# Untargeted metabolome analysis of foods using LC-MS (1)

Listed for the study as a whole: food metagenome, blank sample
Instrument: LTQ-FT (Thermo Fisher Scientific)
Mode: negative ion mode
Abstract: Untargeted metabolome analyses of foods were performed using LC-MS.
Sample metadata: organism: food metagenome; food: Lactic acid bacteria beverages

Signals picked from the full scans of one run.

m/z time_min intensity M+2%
1396.657 47.16 5.0e3 -
847.075 47.16 4.9e3 -
424.914 47.16 4.7e3 -
1297.673 47.16 4.6e3 -
1317.587 47.16 4.3e3 -
483.724 47.16 4.2e3 -
483.074 47.16 4.0e3 -
1317.920 47.16 4.0e3 -
482.104 47.16 3.5e3 -
1298.733 47.20 1.6e4 -
1011.044 47.20 1.1e4 -
1398.607 47.20 8.8e3 43
690.512 47.20 7.2e3 -
613.785 47.20 6.9e3 -
789.150 47.20 6.2e3 -
552.407 47.20 4.9e3 -
915.449 47.20 3.6e3 -
394.578 47.20 3.5e3 -
875.450 47.24 1.1e4 -
690.523 47.24 7.8e3 -
1348.662 47.24 7.5e3 -
613.800 47.24 7.4e3 -
1019.023 47.29 7.0e3 -
1255.652 47.43 9.8e3 19
613.779 47.43 4.4e3 -
681.848 47.47 1.7e4 -
1105.586 47.47 5.7e3 -
937.458 47.47 3.7e3 -
1149.103 47.52 2.5e4 -
752.397 47.52 8.6e3 -
1263.229 47.57 2.4e4 -
690.485 47.57 6.7e3 -
789.120 47.57 5.5e3 -
843.497 47.57 4.0e3 -
424.917 47.57 3.5e3 -
960.481 47.61 8.0e3 -
818.424 47.61 6.6e3 -
613.764 47.61 6.5e3 -
613.772 47.61 5.4e3 -
703.316 47.61 3.9e3 -
1320.720 47.71 4.6e3 -
789.137 47.71 4.3e3 -
1154.593 47.75 1.9e4 17
1438.705 47.75 1.2e4 38
718.848 47.75 7.1e3 -
1093.592 47.75 5.0e3 -
1301.905 47.75 4.9e3 -
337.038 47.75 4.2e3 -
1348.661 47.75 3.9e3 -
1302.240 47.80 5.5e3 -
1418.715 47.90 4.9e3 -
1212.630 47.95 2.5e4 23
1255.652 47.95 9.7e3 24
613.795 48.05 5.0e3 -
789.160 48.05 3.7e3 -
957.006 48.09 9.2e3 -
690.505 48.09 4.7e3 -
1002.034 48.09 4.0e3 -
884.493 48.19 1.1e4 -
225.062 48.19 7.2e3 -
613.758 48.19 4.3e3 -
204.066 48.28 4.5e3 -
1193.637 48.32 7.3e3 -
690.474 48.37 4.6e3 -
708.853 48.42 8.8e3 -
204.067 48.42 5.9e3 -
1418.715 48.42 4.3e3 -
384.130 48.47 3.5e3 -
897.519 48.52 1.6e4 11
1177.663 48.52 6.5e3 -
1034.501 48.52 5.2e3 -
786.328 48.57 1.2e4 -
1063.583 48.57 3.5e3 -
966.025 48.62 2.3e4 -
990.004 48.62 1.6e4 -
624.340 48.67 1.3e4 8
1051.518 48.77 1.1e4 -
695.853 48.77 9.5e3 -
906.990 48.81 4.8e3 -
951.461 48.85 1.4e4 18
613.780 48.85 4.2e3 -
690.501 48.85 4.1e3 -
179.056 48.90 1.1e4 -
552.414 48.90 3.5e3 -
1289.636 48.94 5.9e3 38
1275.642 48.94 3.7e3 35
789.169 48.94 3.6e3 -
1316.655 48.99 4.9e3 -
1307.578 48.99 4.0e3 47
1433.709 48.99 3.6e3 -
1128.573 49.04 1.3e4 25
908.979 49.18 1.3e4 -
225.062 49.22 8.9e3 -
1002.449 49.26 1.2e4 23
946.507 49.26 7.2e3 -
1407.714 49.26 5.6e3 41
193.300 49.26 3.8e3 -
1066.397 49.26 3.6e3 -
966.436 49.31 1.3e4 -
1029.468 49.31 1.1e4 -
966.420 49.31 5.4e3 -
1034.459 49.31 3.6e3 -
970.991 49.36 1.6e4 -
690.534 49.36 5.1e3 -
613.813 49.36 4.8e3 -
789.181 49.36 3.6e3 -
1011.023 49.41 2.6e4 -
1254.619 49.41 6.3e3 32
1254.184 49.46 2.7e4 -
1377.236 49.46 1.0e4 -
893.462 49.51 1.1e4 -
1286.183 49.51 5.9e3 -
459.164 49.64 1.0e4 -
1384.660 49.64 6.4e3 53
179.056 49.67 1.0e4 -
225.062 49.67 8.1e3 -
1109.571 49.67 8.1e3 -
1041.568 49.67 6.9e3 -
1127.652 49.67 6.8e3 -
1122.373 49.67 5.7e3 -
394.584 49.67 4.9e3 -
1165.624 49.71 2.7e4 -
562.956 49.71 1.5e4 -
690.523 49.71 1.4e4 -
613.799 49.71 1.3e4 -
964.837 49.71 1.3e4 -
612.650 49.71 1.2e4 -
1195.674 49.71 1.1e4 25
561.199 49.71 1.0e4 -
789.165 49.71 1.0e4 -
516.975 49.71 1.0e4 -
560.324 49.71 1.0e4 -
967.432 49.71 1.0e4 -
677.028 49.71 9.7e3 -
552.418 49.71 9.3e3 -
1120.623 49.71 8.7e3 -
959.686 49.71 8.4e3 -
748.649 49.71 8.1e3 -
673.225 49.71 7.8e3 -
1124.127 49.71 7.5e3 -
1381.008 49.71 7.4e3 -
394.589 49.71 6.9e3 -
675.755 49.71 6.8e3 -
563.838 49.71 6.7e3 -
424.942 49.71 6.4e3 -
613.696 49.71 6.1e3 -
1125.887 49.71 5.9e3 -
847.077 49.71 5.8e3 -
920.688 49.71 5.7e3 -
483.075 49.71 5.7e3 -
845.086 49.71 5.6e3 -
460.353 49.71 5.5e3 -
502.199 49.71 5.4e3 -
1348.939 49.71 5.4e3 -
482.104 49.71 5.3e3 -
674.488 49.71 5.3e3 -
1104.820 49.71 5.1e3 -
539.601 49.71 4.8e3 -
1343.899 49.71 4.8e3 -
1354.020 49.71 4.6e3 -
483.725 49.71 4.5e3 -
916.422 49.71 4.5e3 -
520.718 49.71 4.4e3 -
559.452 49.71 4.4e3 -
562.515 49.71 4.0e3 -
561.637 49.71 3.9e3 -
966.132 49.71 3.9e3 -
359.734 49.71 3.7e3 -
559.888 49.71 3.7e3 -
516.233 49.71 3.6e3 -
890.021 49.71 3.5e3 -
1428.803 49.74 2.3e4 32
889.432 49.74 1.7e4 -
843.105 49.74 1.4e4 -
614.745 49.74 1.3e4 -
750.211 49.74 1.1e4 -
517.719 49.74 1.1e4 -
962.255 49.74 1.0e4 -
519.215 49.74 1.0e4 -
562.076 49.74 9.7e3 -
552.423 49.74 8.7e3 -
747.093 49.74 8.1e3 -
910.453 49.74 7.2e3 -
938.449 49.74 7.1e3 -
481.136 49.74 6.9e3 -
845.438 49.74 6.7e3 -
610.569 49.74 6.7e3 -
889.495 49.74 6.2e3 -
846.080 49.74 6.1e3 -
889.420 49.74 6.0e3 -
518.840 49.74 5.9e3 -
839.169 49.74 5.9e3 -
518.466 49.74 5.7e3 -
615.798 49.74 5.5e3 -
177.998 49.74 5.4e3 -
480.493 49.74 5.0e3 -
177.897 49.74 5.0e3 -
920.960 49.74 4.9e3 -
671.967 49.74 4.5e3 -
564.724 49.74 4.3e3 -
